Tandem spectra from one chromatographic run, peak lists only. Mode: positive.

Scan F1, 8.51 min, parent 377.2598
* 133.0975;3284
* 135.1156;5669
* 147.1148;5137
* 149.1289;3030
* 159.1126;3613
* 161.1286;4719
* 201.1603;3066
* 215.1748;3279
* 357.2720;10000
* 377.2585;7432

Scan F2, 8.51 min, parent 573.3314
* 146.0544;1718
* 148.0697;2710
* 202.0796;9897
* 203.0846;1393
* 281.1584;820
* 315.1621;10000
* 316.1641;1711
* 327.1620;6416
* 328.1677;1176
* 573.3333;1908

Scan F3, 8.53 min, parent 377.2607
* 105.0684;3657
* 135.1135;8096
* 147.1148;4578
* 149.1299;4268
* 161.1277;5254
* 201.1607;3757
* 215.1738;4060
* 247.1643;4229
* 357.2721;10000
* 377.2599;6470

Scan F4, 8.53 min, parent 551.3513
* 136.1096;3198
* 137.1114;343
* 180.0988;10000
* 181.1020;766
* 259.1762;1161
* 261.1918;304
* 301.1869;309
* 305.1789;338
* 426.2694;383

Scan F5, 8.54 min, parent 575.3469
* 146.0558;1444
* 148.0706;2705
* 202.0800;7866
* 203.0855;1472
* 315.1624;10000
* 316.1650;1355
* 327.1609;2974
* 328.1644;1160
* 573.3356;1165
* 575.3478;1375

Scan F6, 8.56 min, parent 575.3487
* 148.0701;2401
* 202.0797;9272
* 203.0848;1742
* 283.1674;1538
* 315.1624;10000
* 316.1661;1882
* 327.1636;3127
* 328.1710;1595
* 573.3358;1825
* 575.3549;2040

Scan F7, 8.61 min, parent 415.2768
* 105.0683;4983
* 109.0976;3750
* 119.0852;6992
* 133.0975;4341
* 145.0986;3242
* 159.1120;3057
* 175.1072;4121
* 397.3040;7920
* 413.2575;9766
* 415.2763;10000

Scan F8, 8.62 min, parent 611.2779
* 217.1234;878
* 301.1485;2263
* 302.1265;869
* 437.2501;859
* 485.2732;1063
* 512.1989;937
* 553.2656;975
* 609.3340;985
* 609.3788;1005
* 611.2798;10000

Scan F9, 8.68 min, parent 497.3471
* 131.0839;7268
* 161.1263;10000
* 173.1276;6770
* 203.0965;6086
* 233.1491;6461
* 320.3249;6708
* 326.0992;6214
* 331.2536;6275
* 383.3552;8883
* 495.2679;9382

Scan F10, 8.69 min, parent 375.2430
* 105.0675;2932
* 135.1153;2610
* 147.1131;3926
* 161.1265;2004
* 215.1777;2223
* 227.1762;1993
* 295.1905;2151
* 337.2431;2620
* 355.2593;2693
* 375.2414;10000

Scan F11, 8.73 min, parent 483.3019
* 133.0941;583
* 134.0567;605
* 135.1210;594
* 149.0939;1400
* 150.1011;600
* 161.1335;578
* 163.1052;528
* 333.2353;4277
* 334.2310;2056
* 483.3029;10000

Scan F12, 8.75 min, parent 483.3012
* 149.0907;2318
* 150.0967;826
* 151.0698;834
* 165.0895;1091
* 166.0884;955
* 282.1321;970
* 283.1280;882
* 333.2306;2839
* 334.2421;970
* 483.3013;10000

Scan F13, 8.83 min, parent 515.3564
* 147.1136;1313
* 180.0957;1022
* 191.0978;1362
* 246.1112;1022
* 463.3358;1229
* 484.2365;1204
* 496.3267;1071
* 499.3197;1740
* 513.3456;2920
* 515.3601;10000

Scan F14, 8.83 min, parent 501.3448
* 123.1160;2561
* 167.0909;2246
* 189.1577;1836
* 265.1284;1860
* 321.2428;2150
* 323.1266;1860
* 360.2076;1812
* 498.2913;2319
* 499.3404;6016
* 501.3455;10000

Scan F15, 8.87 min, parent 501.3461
* 109.1001;1625
* 115.0736;1133
* 201.1548;1371
* 257.1397;1118
* 285.2119;1311
* 337.2678;1416
* 489.1869;1177
* 499.3353;4292
* 499.3717;3352
* 501.3451;10000

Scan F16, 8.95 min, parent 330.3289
* 115.9817;1456
* 136.9247;1332
* 155.0110;1456
* 215.0428;1492
* 218.0234;1350
* 229.1235;1705
* 242.1338;2238
* 269.9400;1403
* 312.3192;1439
* 330.3278;10000

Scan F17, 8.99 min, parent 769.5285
* 169.1012;2532
* 351.1399;2162
* 423.3171;2423
* 572.4199;2314
* 590.4167;10000
* 591.4287;2642
* 608.4200;4673
* 609.4362;2249
* 626.4307;2903
* 733.5135;2402

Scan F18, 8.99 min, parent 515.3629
* 108.0713;1403
* 121.0985;1371
* 147.1163;2080
* 175.1065;1494
* 255.1488;1710
* 499.3554;1494
* 513.2950;2203
* 513.3334;3235
* 513.3561;1864
* 515.3583;10000

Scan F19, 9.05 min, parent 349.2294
* 105.0699;1925
* 123.1095;1107
* 133.0969;4167
* 159.1153;1279
* 165.0893;10000
* 217.1180;1265
* 289.2122;1265
* 331.2569;2040
* 347.2452;1135
* 349.2325;4368

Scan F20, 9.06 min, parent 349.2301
* 95.0815;2566
* 133.0998;4470
* 158.1040;2698
* 159.1120;2512
* 165.0905;6694
* 178.1310;2407
* 187.1429;2830
* 199.1500;2830
* 267.1584;2566
* 349.2282;10000

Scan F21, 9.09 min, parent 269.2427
* 91.0507;3030
* 93.0682;3730
* 95.0845;8159
* 98.9829;3083
* 107.0850;5464
* 109.1004;6094
* 121.0993;10000
* 135.1139;5146
* 137.1271;4133
* 149.1290;2522

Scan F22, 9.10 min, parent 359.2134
* 109.0968;1191
* 123.0454;1008
* 133.0620;1180
* 135.1119;985
* 137.0559;836
* 214.1174;882
* 215.1774;1168
* 315.1969;974
* 357.2622;1534
* 359.2125;10000

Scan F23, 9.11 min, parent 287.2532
* 91.0542;2949
* 93.0671;2427
* 95.0854;10000
* 107.0846;4646
* 109.1006;5386
* 111.0788;1404
* 121.0998;4092
* 135.1133;4517
* 149.1292;2307
* 163.1450;1774

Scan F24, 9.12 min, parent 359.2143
* 105.0677;2339
* 119.0845;1459
* 133.0991;1577
* 145.1068;1367
* 149.1385;1274
* 267.1553;1313
* 287.1863;1169
* 312.0537;1143
* 357.2771;1301
* 359.2138;10000

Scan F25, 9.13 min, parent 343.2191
* 114.1396;951
* 119.0957;966
* 161.1338;1599
* 188.0195;1066
* 203.1220;1009
* 237.1052;966
* 319.7128;1038
* 325.2025;951
* 341.2002;994
* 343.2198;10000

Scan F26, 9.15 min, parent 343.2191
* 109.1020;810
* 135.1153;764
* 180.1211;961
* 197.0910;764
* 208.0872;868
* 281.0938;1180
* 285.1622;798
* 289.1470;1077
* 312.0750;764
* 343.2191;10000

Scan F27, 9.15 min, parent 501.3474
* 180.1024;1790
* 189.1637;1183
* 217.1881;1132
* 335.2412;991
* 338.2754;1092
* 464.2781;950
* 483.3137;1395
* 498.3227;2396
* 499.3492;4258
* 501.3499;10000

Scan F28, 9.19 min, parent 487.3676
* 119.0787;984
* 123.0808;795
* 147.1167;1753
* 149.0989;922
* 180.1370;714
* 221.1931;876
* 272.1327;1030
* 289.2077;723
* 485.2907;813
* 487.3669;10000

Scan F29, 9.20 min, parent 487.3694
* 119.0871;756
* 133.0978;724
* 147.1136;913
* 149.0920;929
* 161.0873;732
* 165.0871;850
* 185.1252;724
* 243.0742;724
* 339.3621;709
* 487.3705;10000

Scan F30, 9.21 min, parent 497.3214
* 165.0875;4382
* 177.1602;2106
* 229.0719;2050
* 249.1506;1783
* 333.2338;1879
* 416.3013;2467
* 470.1384;1821
* 495.3233;2220
* 495.3596;2012
* 497.3222;10000

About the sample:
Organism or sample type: Homo sapiens
Acquired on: maXis
Study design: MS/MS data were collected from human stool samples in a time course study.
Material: stool
Method: maXis instrument, MS/MS
Title: Human Stool Study from Human Stool
Accession: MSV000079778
